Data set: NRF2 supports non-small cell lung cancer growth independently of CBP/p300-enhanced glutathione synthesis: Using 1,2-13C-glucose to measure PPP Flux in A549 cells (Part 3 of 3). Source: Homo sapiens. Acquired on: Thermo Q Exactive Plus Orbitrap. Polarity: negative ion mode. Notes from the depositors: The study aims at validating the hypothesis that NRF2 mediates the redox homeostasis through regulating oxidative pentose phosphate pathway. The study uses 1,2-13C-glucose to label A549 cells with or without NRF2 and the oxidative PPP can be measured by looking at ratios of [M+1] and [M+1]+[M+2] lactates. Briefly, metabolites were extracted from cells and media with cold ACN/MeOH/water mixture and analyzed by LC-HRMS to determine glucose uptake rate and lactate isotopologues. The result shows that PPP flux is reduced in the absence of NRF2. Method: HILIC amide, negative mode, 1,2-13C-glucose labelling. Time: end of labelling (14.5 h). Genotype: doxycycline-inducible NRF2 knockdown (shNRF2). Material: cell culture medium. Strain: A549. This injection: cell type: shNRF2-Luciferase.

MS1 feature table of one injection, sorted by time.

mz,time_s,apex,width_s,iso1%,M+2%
65.013,7,9.9e5,1,3,-
65.997,7,3.0e5,1,-,-
131.035,8,1.1e6,1,-,-
83.024,8,1.0e6,2,-,-
92.024,8,1.0e6,1,-,-
91.029,8,6.8e5,1,-,-
117.019,8,6.7e5,2,-,-
107.035,8,5.1e5,1,-,-
120.019,8,3.4e5,1,-,-
145.050,8,3.2e5,2,-,-
88.004,8,2.9e5,2,-,-
66.009,8,2.9e5,4,-,-
143.035,8,2.8e5,1,-,-
144.043,8,2.7e5,2,-,-
155.035,8,2.7e5,1,-,-
157.050,8,2.6e5,1,-,-
122.035,8,2.6e5,1,-,-
120.056,8,1.6e5,1,-,-
134.035,8,1.6e5,1,-,-
108.019,8,1.4e5,1,-,-
102.009,8,1.4e5,1,-,-
119.024,8,1.3e5,1,-,-
107.024,8,1.3e5,1,-,-
124.050,8,1.3e5,5,-,-
156.030,8,1.1e5,2,-,-
170.046,8,1.1e5,1,-,-
154.026,8,9.0e4,2,-,-
169.050,8,8.6e4,3,-,-
168.030,8,6.9e4,3,-,-
85.998,8,8.7e5,1,-,-
161.913,8,6.0e5,1,-,-
72.992,8,5.0e5,1,-,-
232.975,8,4.3e5,1,-,-
100.003,8,2.3e5,1,-,-
93.019,8,1.4e5,3,-,-
99.005,8,1.4e5,1,-,-
96.959,8,9.2e4,3,-,-
114.935,9,1.1e6,1,-,-
121.028,9,1.1e6,1,-,-
123.901,9,9.2e5,1,-,-
137.023,9,7.6e5,1,-,-
94.979,9,7.6e5,51,-,-
98.023,9,7.5e5,9,-,-
132.867,9,4.9e5,1,-,-
115.039,9,4.8e5,19,-,-
116.933,9,4.7e5,1,-,-
257.939,9,4.5e5,2,-,-
129.055,9,4.2e5,6,-,-
143.070,9,3.4e5,3,-,-
96.008,9,3.1e5,9,-,-
112.039,9,3.0e5,3,-,-
115.002,9,3.0e5,11,-,-
229.050,9,2.8e5,1,-,-
157.086,9,2.7e5,25,-,-
134.864,9,2.6e5,1,-,-
103.002,9,2.6e5,2,-,-
75.008,9,2.6e5,2,-,-
124.000,9,2.2e5,1,-,-
135.044,9,2.2e5,1,-,-
62.003,9,2.0e5,3,-,-
147.946,9,1.9e5,1,-,-
87.007,9,1.8e5,8,-,-
148.906,9,1.8e5,1,-,-
89.023,9,1.7e5,1,-,-
159.066,9,1.7e5,1,-,-
213.055,9,1.7e5,1,-,-
114.018,9,1.6e5,8,-,-
138.019,9,1.6e5,2,-,-
126.055,9,1.6e5,1,-,-
112.998,9,1.6e5,3,-,-
129.018,9,1.6e5,1,-,-
103.039,9,1.5e5,2,-,-
117.055,9,1.5e5,2,-,-
259.936,9,1.4e5,2,-,-
153.030,9,1.4e5,6,-,-
137.009,9,1.4e5,5,-,-
93.033,9,1.4e5,2,-,-
128.009,9,1.3e5,2,-,-
113.060,9,1.3e5,14,-,-
136.039,9,1.3e5,2,-,-
94.029,9,1.3e5,1,-,-
122.024,9,1.3e5,2,-,-
155.070,9,1.3e5,1,-,-
136.862,9,1.2e5,2,-,-
151.039,9,1.2e5,1,-,-
169.086,9,1.2e5,3,-,-
108.044,9,1.2e5,1,-,-
113.023,9,1.1e5,2,-,-
99.044,9,1.1e5,12,-,-
130.050,9,1.1e5,1,-,-
100.039,9,1.1e5,3,-,-
155.873,9,1.1e5,3,-,-
140.034,9,1.1e5,1,-,-
68.024,9,1.0e5,2,-,-
144.066,9,1.0e5,1,-,-
183.102,9,9.7e4,3,-,-
185.081,9,9.6e4,2,-,-
149.944,9,8.3e4,2,-,-
154.050,9,8.2e4,14,-,-
181.086,9,8.1e4,3,-,-
125.060,9,8.0e4,14,-,-
167.071,9,7.8e4,2,-,-
103.956,9,7.7e4,1,-,-
187.097,9,7.6e4,3,-,-
163.014,9,7.5e4,3,-,-
138.055,9,7.5e4,6,-,-
173.045,9,7.5e4,2,-,-
197.118,9,7.3e4,2,-,-
150.055,9,7.2e4,3,-,-
152.034,9,7.1e4,2,-,-
112.003,9,7.0e4,4,-,-
97.028,9,6.9e4,4,-,-
127.000,9,1.1e6,5,-,-
158.938,9,7.0e5,5,-,-
339.904,9,6.3e5,2,-,-
167.877,9,3.9e5,20,-,-
169.877,9,3.4e5,7,-,-
346.872,9,3.1e5,2,-,-
560.876,9,2.4e5,2,-,-
112.014,9,2.0e5,2,-,-
109.039,9,1.9e5,15,-,-
348.870,9,1.7e5,2,-,-
248.850,9,1.6e5,2,-,-
110.024,9,1.4e5,13,-,-
176.843,9,1.4e5,6,-,-
139.014,9,1.3e5,1,-,-
166.014,9,1.2e5,2,-,-
110.035,9,1.2e5,5,-,-
171.065,9,1.1e5,10,-,-
562.874,9,1.1e5,2,-,-
178.842,9,9.9e4,7,-,-
165.030,9,9.5e4,1,-,-
247.844,9,8.4e4,2,-,-
305.082,9,8.4e4,1,-,-
224.976,9,8.3e4,2,-,-
125.023,9,8.3e4,11,-,-
249.843,9,8.0e4,2,-,-
125.034,9,7.7e4,8,-,-
187.061,9,7.7e4,5,-,-
118.015,9,7.6e4,2,-,-
181.025,9,7.5e4,1,-,-
111.030,9,7.4e4,2,-,-
154.014,9,7.4e4,5,-,-
249.098,9,4.5e5,3,-,-
95.024,9,2.2e5,9,-,-
192.883,9,2.0e5,8,-,-
328.071,9,1.4e5,34,-,-
171.873,9,1.3e5,9,-,-
370.916,9,1.3e5,3,-,-
61.986,9,1.3e5,2,-,-
126.019,9,8.0e4,2,-,-
85.028,9,2.1e5,12,-,-
354.086,9,1.4e5,2,-,-
139.998,9,1.1e5,4,-,-
142.019,10,3.4e5,52,-,-
129.990,10,1.5e5,9,-,-
148.969,10,1.2e5,25,-,-
137.035,10,1.0e5,11,-,-
147.962,10,9.3e4,4,-,-
372.914,10,7.2e4,2,-,-
119.016,10,1.0e6,2,-,-
278.001,10,2.4e5,32,-,-
74.023,10,1.3e5,6,-,-
113.034,10,9.7e4,4,-,-
135.970,10,1.0e6,3,-,-
87.044,10,8.0e5,3,-,-
130.094,10,8.6e4,7,-,-
117.927,10,4.5e5,3,-,-
99.019,10,1.6e5,23,-,-
136.990,10,1.4e5,6,-,-
92.024,10,1.4e5,5,-,-
127.050,10,1.0e5,4,-,-
139.050,10,8.0e4,7,-,-
143.020,10,7.5e4,8,-,-
268.094,10,7.4e4,47,-,-
69.008,11,1.2e6,2,-,-
135.019,11,2.5e5,9,-,-
425.124,11,1.6e5,33,-,-
97.039,11,1.1e5,3,-,-
339.200,11,8.4e4,4,-,-
248.994,11,1.5e5,3,-,-
126.018,11,7.4e4,1,-,-
96.968,11,7.5e4,6,-,-
73.028,11,1.1e6,4,-,-
248.846,11,5.1e5,6,-,-
313.931,11,3.0e5,41,-,-
61.971,11,1.4e5,6,-,-
302.055,11,1.3e5,15,-,-
111.019,11,1.0e5,9,-,-
606.851,11,7.7e4,6,-,-
87.044,12,9.0e5,7,-,-
398.124,12,9.2e4,11,-,-
101.060,12,1.0e6,5,-,-
86.023,12,2.9e5,14,-,-
118.926,12,1.4e5,4,-,-
111.008,12,1.0e5,10,-,-
471.943,12,9.6e4,18,-,-
62.984,12,7.1e4,7,-,-
125.042,12,1.3e5,9,-,-
188.971,12,1.0e5,11,-,-
85.003,13,4.5e5,17,-,-
72.008,13,3.4e5,11,-,-
134.046,13,2.4e5,31,-,-
112.039,13,1.5e5,14,-,-
128.034,13,1.7e5,7,-,-
71.013,13,1.7e5,27,-,-
323.961,13,7.6e4,27,-,-
119.016,13,1.1e6,4,-,-
158.988,14,7.9e4,4,-,-
248.948,14,7.8e4,2,-,-
112.984,14,5.6e5,12,-,-
314.930,14,1.0e5,41,-,-
101.060,14,9.8e5,4,7,-
115.075,14,9.5e5,15,-,-
129.091,14,7.0e5,7,-,-
99.925,14,9.7e4,10,-,-
111.044,14,8.5e4,13,-,-
105.045,14,9.8e4,7,-,-
249.100,15,4.9e5,8,-,-
73.028,15,1.0e6,8,-,-
68.013,15,1.7e5,42,-,-
305.023,15,8.1e4,9,-,-
130.991,15,1.1e6,13,-,-
162.939,15,9.4e4,3,-,-
248.948,16,8.7e4,2,-,-
142.050,16,7.2e4,7,-,-
248.998,16,9.4e4,3,-,-
273.883,17,8.8e4,21,-,-
116.971,17,1.0e5,3,-,-
249.002,17,7.5e4,4,-,-
135.970,17,1.0e6,7,-,-
101.060,17,9.2e5,7,-,-
127.000,18,9.4e5,4,-,-
157.122,19,5.2e5,28,-,-
156.000,19,2.6e5,11,-,-
135.970,19,1.0e6,4,-,-
106.040,19,1.7e5,17,-,-
248.846,19,5.1e5,7,-,-
248.994,19,1.5e5,37,-,-
146.907,19,1.3e5,5,-,-
165.018,19,1.1e6,14,-,-
256.961,20,9.4e4,21,-,-
91.029,20,7.1e5,9,-,-
121.943,20,1.1e5,4,-,-
604.852,20,7.0e4,7,-,-
154.946,20,1.7e5,39,-,-
116.079,20,7.2e4,18,-,-
248.963,21,7.3e5,3,-,-
248.948,21,9.4e4,3,-,-
129.091,21,6.9e5,2,-,-
248.984,22,6.7e5,41,-,-
159.938,22,1.4e5,16,-,-
116.933,22,1.3e5,6,-,-
197.092,22,1.1e5,7,-,-
87.044,22,6.8e5,21,-,-
134.894,22,5.7e5,17,-,-
249.100,22,5.1e5,6,-,-
156.000,22,2.3e5,7,-,-
143.990,22,1.2e5,16,-,-
141.091,22,1.2e5,39,-,-
287.984,22,7.0e4,15,-,-
62.003,23,1.5e5,6,-,-
60.031,23,1.4e5,6,-,-
98.024,23,4.0e5,30,-,-
123.055,23,3.0e5,49,-,-
101.034,23,1.2e5,14,-,-
237.950,23,9.3e4,11,-,-
255.196,23,8.3e4,11,-,-
99.925,24,9.4e4,4,-,-
292.946,24,7.9e4,34,-,-
295.085,24,7.2e4,26,-,-
175.000,24,7.0e4,5,-,-
136.990,24,1.8e5,13,-,-
140.985,24,3.5e5,43,-,-
127.000,24,8.7e5,3,-,-
116.971,24,9.9e4,6,-,-
135.970,25,1.0e6,3,-,-
118.932,25,8.3e4,4,-,-
248.846,25,5.0e5,5,-,-
248.944,25,7.5e4,10,-,-
61.001,25,7.0e4,4,-,-
172.957,25,8.5e5,43,-,-
85.028,25,1.6e5,17,-,-
129.091,25,7.4e5,7,-,-
66.017,25,1.6e5,34,-,-
146.907,25,1.2e5,3,-,-
69.008,26,1.1e6,13,-,-
105.045,26,1.1e5,18,-,-
116.971,26,1.0e5,5,-,-
210.931,26,2.8e5,41,-,-
63.991,26,1.1e5,21,-,-
283.228,26,7.2e4,4,-,-
232.979,26,1.5e5,14,-,-
235.953,27,9.7e5,43,-,-
249.100,27,5.1e5,5,-,-
173.003,27,1.7e5,37,-,-
62.003,27,1.4e5,6,-,-
97.039,28,1.7e5,23,-,-
348.043,29,1.0e5,25,-,-
248.948,29,7.3e4,2,-,-
272.883,30,3.0e5,43,-,-
82.040,30,1.1e5,26,-,-
327.087,30,1.0e5,14,-,-
116.971,30,1.3e5,4,-,-
331.033,30,7.4e4,14,-,-
127.000,31,9.4e5,7,-,-
179.037,31,7.8e5,23,-,-
114.933,31,3.7e5,39,-,-
110.035,31,1.3e5,17,-,-
369.097,31,8.3e4,39,-,-
129.091,31,6.1e5,1,-,-
249.104,31,3.1e5,2,-,-
132.922,31,1.2e5,18,-,-
293.176,31,1.2e5,30,-,-
95.980,31,7.9e4,13,-,-
119.016,32,1.1e6,3,-,-
179.037,32,8.0e5,1,-,-
187.047,32,9.7e4,32,-,-
129.091,32,6.2e5,3,-,-
166.022,33,1.4e5,40,-,-
127.000,33,9.4e5,2,-,-
126.904,33,2.1e5,27,-,-
135.944,33,1.4e5,45,-,-
100.003,33,9.2e4,23,-,-
298.060,33,9.2e4,33,-,-
135.970,34,1.0e6,9,-,-
85.998,34,2.1e5,39,-,-
130.991,34,1.1e6,13,-,-
248.846,34,5.2e5,10,-,-
156.998,34,2.2e5,56,-,-
115.002,34,1.9e5,3,-,-
146.907,34,1.3e5,4,-,-
248.948,34,1.1e5,7,-,-
157.005,34,9.2e4,6,-,-
196.994,34,2.5e5,40,-,-
248.998,34,9.7e4,14,-,-
209.934,35,1.0e5,19,-,-
135.970,35,1.0e6,2,-,-
118.926,36,2.1e5,26,-,-
266.078,36,7.8e4,12,-,-
185.154,36,3.6e5,120,-,-
158.126,36,9.2e4,3,-,-
111.019,36,7.8e4,8,-,-
381.113,36,7.3e4,3,-,-
119.946,36,3.2e5,40,-,-
339.327,36,8.1e4,5,-,-
249.100,37,5.1e5,7,-,-
460.104,37,9.9e4,3,-,-
286.912,37,1.6e5,34,-,-
288.909,37,9.7e4,5,-,-
397.108,37,9.2e4,2,-,-
91.029,38,7.2e5,26,-,-
248.940,38,7.9e4,6,-,-
289.087,38,7.5e4,3,-,-
305.082,39,4.8e5,3,23,-
82.029,39,1.7e5,72,-,-
249.002,39,9.1e4,10,-,-
116.971,39,1.4e5,6,-,-
135.970,40,9.1e5,1,4,-
138.019,40,1.5e5,3,-,-
115.003,40,2.2e5,15,-,-
60.001,41,1.5e5,9,-,-
248.846,41,5.2e5,10,-,-
208.934,41,7.3e5,43,-,-
248.990,41,2.9e5,49,-,-
118.926,41,2.1e5,16,-,-
248.952,41,1.6e5,39,-,-
248.929,41,7.0e4,2,-,-
179.037,42,8.3e5,46,-,-
135.044,42,1.2e5,3,-,-
211.170,42,8.4e4,5,-,-
73.028,42,7.3e5,144,-,-
213.055,42,4.6e5,3,17,-
116.971,42,1.2e5,5,-,-
249.103,43,4.4e5,3,-,-
232.925,43,2.2e5,44,-,-
173.957,43,1.0e5,8,-,-
606.851,43,9.4e4,5,-,-
112.014,43,9.3e4,28,-,-
249.002,43,7.6e4,7,-,-
128.045,43,7.0e4,8,-,-
95.980,43,8.2e4,4,-,-
237.951,43,7.2e4,2,-,-
127.000,44,9.2e5,4,-,-
249.097,44,3.5e5,2,-,-
135.970,44,1.0e6,8,-,-
144.110,44,7.2e4,32,-,-
160.934,44,1.8e5,39,-,-
174.954,44,8.2e4,29,-,-
248.956,44,3.0e5,48,-,-
137.939,44,6.9e4,3,-,-
116.024,45,1.5e5,38,-,-
146.907,45,1.4e5,4,-,-
142.040,45,7.0e4,8,-,-
112.954,45,9.1e4,11,-,-
250.981,45,8.4e4,11,-,-
249.025,46,2.5e5,24,-,-
118.029,46,1.8e5,12,-,-
116.971,46,1.2e5,4,-,-
323.961,46,8.8e4,7,-,-
